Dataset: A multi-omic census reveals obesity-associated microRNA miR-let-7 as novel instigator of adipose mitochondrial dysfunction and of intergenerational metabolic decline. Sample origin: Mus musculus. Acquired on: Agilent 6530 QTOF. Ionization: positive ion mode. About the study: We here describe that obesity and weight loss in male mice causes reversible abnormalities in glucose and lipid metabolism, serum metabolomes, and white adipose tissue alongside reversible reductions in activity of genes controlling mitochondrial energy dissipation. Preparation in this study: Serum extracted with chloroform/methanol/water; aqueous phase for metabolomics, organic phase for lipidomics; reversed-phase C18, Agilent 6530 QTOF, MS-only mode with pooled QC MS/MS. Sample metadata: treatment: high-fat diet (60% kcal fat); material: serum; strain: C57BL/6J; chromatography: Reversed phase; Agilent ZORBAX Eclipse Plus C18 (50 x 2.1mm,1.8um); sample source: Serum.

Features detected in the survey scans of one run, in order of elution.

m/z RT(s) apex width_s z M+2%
164.075 132 3.5e3 3 1 -
61.039 132 7.7e2 14 - -
146.075 132 6.8e2 5 - -
959.966 133 1.0e3 15 - -
326.086 133 9.2e2 5 - -
959.958 133 1.2e3 8 - -
142.050 133 6.7e2 4 - -
124.086 133 1.1e3 5 - -
147.111 133 9.0e2 7 - -
216.044 134 1.1e3 4 - -
159.021 134 1.1e3 2 - -
127.038 134 1.1e3 4 - -
223.989 134 1.0e3 9 - -
136.051 134 2.4e3 5 - -
146.079 134 9.4e2 2 - -
419.316 134 8.6e2 12 - -
243.011 134 7.4e2 2 - -
149.019 134 2.0e3 2 - -
182.080 134 1.4e3 9 - -
188.052 134 9.5e2 3 - -
128.071 135 8.2e2 3 - -
122.964 135 1.8e3 9 - -
151.037 135 1.4e3 6 - -
168.062 135 9.1e2 2 - -
90.008 135 7.7e2 5 - -
147.076 135 1.4e3 11 - -
174.956 135 9.1e2 10 - -
189.006 135 7.4e2 4 - -
240.122 136 1.5e3 3 - -
130.045 136 1.1e3 9 - -
85.029 136 1.3e3 4 - -
159.065 136 1.2e3 3 - -
184.988 137 7.6e2 7 - -
154.967 137 1.3e3 7 - -
203.053 137 1.2e3 3 - -
183.986 137 9.1e2 13 - -
96.961 137 7.1e2 5 - -
156.045 138 1.3e3 3 - -
260.151 138 7.8e2 3 - -
185.038 138 7.2e2 4 - -
